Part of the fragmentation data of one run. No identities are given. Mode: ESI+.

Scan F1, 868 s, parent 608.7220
[MZ=591.350; rel_int=9999 | MZ=569.373; rel_int=5476 | MZ=355.070; rel_int=5238 | MZ=343.130; rel_int=5000 | MZ=289.126; rel_int=4523 | MZ=177.163; rel_int=9046 | MZ=148.925; rel_int=5953]

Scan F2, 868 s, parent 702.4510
[MZ=673.927; rel_int=5830 | MZ=620.947; rel_int=5000 | MZ=503.315; rel_int=8332 | MZ=444.308; rel_int=9999 | MZ=430.191; rel_int=9720 | MZ=415.251; rel_int=5000 | MZ=322.361; rel_int=6943 | MZ=263.065; rel_int=5275 | MZ=177.113; rel_int=5000]

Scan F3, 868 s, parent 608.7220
[MZ=592.345; rel_int=8185 | MZ=557.530; rel_int=9999]

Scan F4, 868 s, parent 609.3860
[MZ=609.392; rel_int=9999 | MZ=436.492; rel_int=1826 | MZ=329.790; rel_int=2619 | MZ=281.288; rel_int=2858 | MZ=199.120; rel_int=2937]

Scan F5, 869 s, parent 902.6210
[MZ=902.621; rel_int=9999 | MZ=894.383; rel_int=956 | MZ=886.232; rel_int=882 | MZ=874.107; rel_int=907 | MZ=856.895; rel_int=441 | MZ=842.473; rel_int=515 | MZ=798.578; rel_int=441 | MZ=771.183; rel_int=588 | MZ=759.681; rel_int=441 | MZ=736.495; rel_int=466 | MZ=709.058; rel_int=735 | MZ=521.054; rel_int=1103 | MZ=270.197; rel_int=490]

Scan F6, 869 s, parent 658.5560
[MZ=658.556; rel_int=9999 | MZ=645.014; rel_int=2765 | MZ=575.241; rel_int=1915 | MZ=461.308; rel_int=2447 | MZ=460.287; rel_int=2553 | MZ=376.326; rel_int=1915 | MZ=184.987; rel_int=2871 | MZ=165.057; rel_int=2659 | MZ=133.093; rel_int=2234]

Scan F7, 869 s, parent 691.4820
[MZ=691.486; rel_int=9999 | MZ=636.783; rel_int=4422 | MZ=588.944; rel_int=5158 | MZ=549.374; rel_int=3316 | MZ=497.225; rel_int=3870 | MZ=468.309; rel_int=3500 | MZ=335.150; rel_int=6999 | MZ=117.087; rel_int=5344 | MZ=108.086; rel_int=4422]

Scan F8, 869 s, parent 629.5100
[MZ=629.519; rel_int=9999 | MZ=500.328; rel_int=640 | MZ=341.012; rel_int=485 | MZ=278.136; rel_int=640 | MZ=265.172; rel_int=349]

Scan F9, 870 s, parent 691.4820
[MZ=691.488; rel_int=9999 | MZ=664.442; rel_int=2620 | MZ=629.468; rel_int=5021 | MZ=588.334; rel_int=2620 | MZ=551.352; rel_int=1965 | MZ=475.295; rel_int=2729 | MZ=435.278; rel_int=2620 | MZ=434.431; rel_int=2074 | MZ=397.159; rel_int=2074 | MZ=328.247; rel_int=3057 | MZ=173.158; rel_int=3710 | MZ=70.072; rel_int=2292]

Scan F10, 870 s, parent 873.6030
[MZ=873.602; rel_int=9999 | MZ=857.032; rel_int=93 | MZ=845.512; rel_int=76 | MZ=827.591; rel_int=76 | MZ=819.080; rel_int=86 | MZ=797.448; rel_int=69 | MZ=760.895; rel_int=69 | MZ=727.986; rel_int=66 | MZ=712.621; rel_int=66 | MZ=533.991; rel_int=86 | MZ=520.992; rel_int=97 | MZ=461.143; rel_int=100 | MZ=96.923; rel_int=62]

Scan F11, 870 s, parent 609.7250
[MZ=582.482; rel_int=7441 | MZ=569.423; rel_int=7910 | MZ=569.389; rel_int=4419 | MZ=529.480; rel_int=8139 | MZ=505.344; rel_int=8603 | MZ=482.912; rel_int=5580 | MZ=471.192; rel_int=4885 | MZ=463.307; rel_int=5117 | MZ=459.367; rel_int=4650 | MZ=415.057; rel_int=9999 | MZ=355.080; rel_int=6742 | MZ=64.983; rel_int=5815]

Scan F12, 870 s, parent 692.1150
[MZ=680.270; rel_int=3559 | MZ=609.417; rel_int=6779 | MZ=605.155; rel_int=3050 | MZ=552.431; rel_int=3390 | MZ=522.047; rel_int=3559 | MZ=404.216; rel_int=5084 | MZ=382.351; rel_int=3050 | MZ=371.255; rel_int=9999 | MZ=248.094; rel_int=3559 | MZ=235.159; rel_int=3220 | MZ=226.990; rel_int=4065 | MZ=175.950; rel_int=3727 | MZ=115.071; rel_int=5084]

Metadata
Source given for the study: cover crops
Preparation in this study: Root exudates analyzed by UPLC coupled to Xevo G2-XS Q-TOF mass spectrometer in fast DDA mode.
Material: root exudate
Title: CoverCrop RootExudates LCMS/MS DDA
